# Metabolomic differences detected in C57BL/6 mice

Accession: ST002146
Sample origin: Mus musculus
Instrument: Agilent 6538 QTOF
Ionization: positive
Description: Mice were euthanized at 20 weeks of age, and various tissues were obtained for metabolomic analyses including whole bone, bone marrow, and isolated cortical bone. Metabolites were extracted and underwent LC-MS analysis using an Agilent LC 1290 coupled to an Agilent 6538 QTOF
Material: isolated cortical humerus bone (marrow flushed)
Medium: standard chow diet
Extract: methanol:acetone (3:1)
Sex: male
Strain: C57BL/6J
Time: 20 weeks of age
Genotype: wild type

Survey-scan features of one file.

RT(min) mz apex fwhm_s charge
4.41 1029.664 1.5e3 14 -
4.41 1049.718 1.4e3 10 -
4.41 897.774 1.3e3 10 -
4.43 489.852 4.6e3 18 -
4.43 660.380 4.3e3 10 2
4.43 171.182 3.5e3 20 -
4.45 141.134 9.2e3 19 -
4.45 292.208 4.8e3 8 -
4.45 406.993 3.8e3 8 -
4.45 699.378 3.0e3 15 2
4.45 660.881 2.7e3 27 -
4.45 757.353 2.0e3 8 -
4.48 272.178 8.8e3 7 -
4.48 361.031 6.9e3 5 -
4.48 327.984 6.3e3 10 -
4.48 200.064 6.0e3 7 -
4.48 323.033 5.7e3 16 -
4.48 343.958 5.5e3 7 -
4.48 668.367 5.2e3 11 2
4.48 699.369 4.2e3 18 2
4.48 749.992 4.0e3 11 1
4.48 275.973 3.7e3 7 -
4.48 202.175 2.8e3 7 -
4.48 259.993 2.6e3 8 -
4.48 780.439 2.6e3 10 -
4.48 218.170 2.5e3 8 -
4.48 748.945 2.2e3 11 -
4.48 333.950 1.9e3 11 -
4.48 314.187 1.7e3 12 -
4.48 657.898 1.5e3 8 -
4.50 244.148 9.9e3 7 -
4.50 339.003 9.3e3 7 -
4.50 354.977 9.3e3 7 -
4.50 735.981 9.1e3 12 2
4.50 232.149 8.5e3 8 -
4.50 204.153 7.5e3 7 -
4.50 193.120 7.1e3 15 -
4.50 329.087 6.7e3 5 -
4.50 146.056 6.3e3 7 -
4.50 164.126 6.3e3 11 -
4.50 320.139 5.7e3 7 -
4.50 727.993 5.1e3 11 2
4.50 223.171 4.9e3 5 -
4.50 413.070 4.8e3 5 -
4.50 144.079 4.5e3 14 -
4.50 265.031 4.3e3 7 -
4.50 281.005 3.3e3 7 -
4.50 324.234 3.1e3 10 -
4.50 249.058 3.0e3 16 -
4.50 730.970 2.9e3 12 -
4.50 486.003 2.8e3 7 -
4.50 262.157 2.0e3 14 -
4.50 737.473 2.0e3 11 -
4.50 356.979 1.6e3 5 -
4.50 149.991 1.4e3 11 -
4.50 700.878 1.4e3 7 -
4.52 364.170 8.7e3 7 -
4.52 210.043 8.1e3 18 -
4.52 408.193 7.9e3 7 -
4.52 158.114 6.3e3 8 -
4.52 452.217 5.5e3 7 -
4.52 260.139 4.9e3 10 -
4.52 404.254 4.2e3 5 -
4.52 178.020 3.3e3 5 -
4.52 248.181 3.1e3 7 -
4.52 766.916 2.0e3 7 -
4.52 231.164 1.9e3 14 -
4.52 872.318 1.7e3 12 -
4.52 216.115 1.7e3 10 -
4.52 683.894 1.5e3 14 -
4.54 242.012 9.4e3 5 -
4.54 721.962 8.5e3 8 2
4.54 257.990 4.7e3 7 -
4.54 713.976 4.1e3 11 -
4.54 316.980 3.7e3 10 -
4.54 496.246 3.2e3 4 -
4.54 599.259 3.0e3 10 -
4.54 691.381 2.3e3 15 2
4.54 456.309 1.6e3 5 -
4.54 907.440 1.4e3 10 -
4.57 716.450 5.9e3 8 -
4.57 696.420 2.3e3 11 -
4.57 524.273 2.2e3 12 -
4.59 684.376 9.8e3 10 2
4.59 114.891 9.6e3 8 -
4.59 676.393 4.8e3 8 2
4.59 673.917 3.2e3 8 2
4.59 457.223 2.0e3 11 -
4.59 486.317 1.8e3 5 -
4.59 139.910 1.7e3 11 -
4.61 400.174 6.2e3 7 -
4.61 198.121 2.4e3 15 -
4.61 380.992 1.7e3 12 -
4.61 227.158 1.3e3 14 -
4.63 392.688 9.2e3 8 -
4.63 240.241 5.1e3 19 -
4.63 514.643 3.7e3 10 3
4.63 772.009 2.8e3 12 1
4.63 396.966 2.5e3 12 -
4.63 171.032 2.5e3 7 -
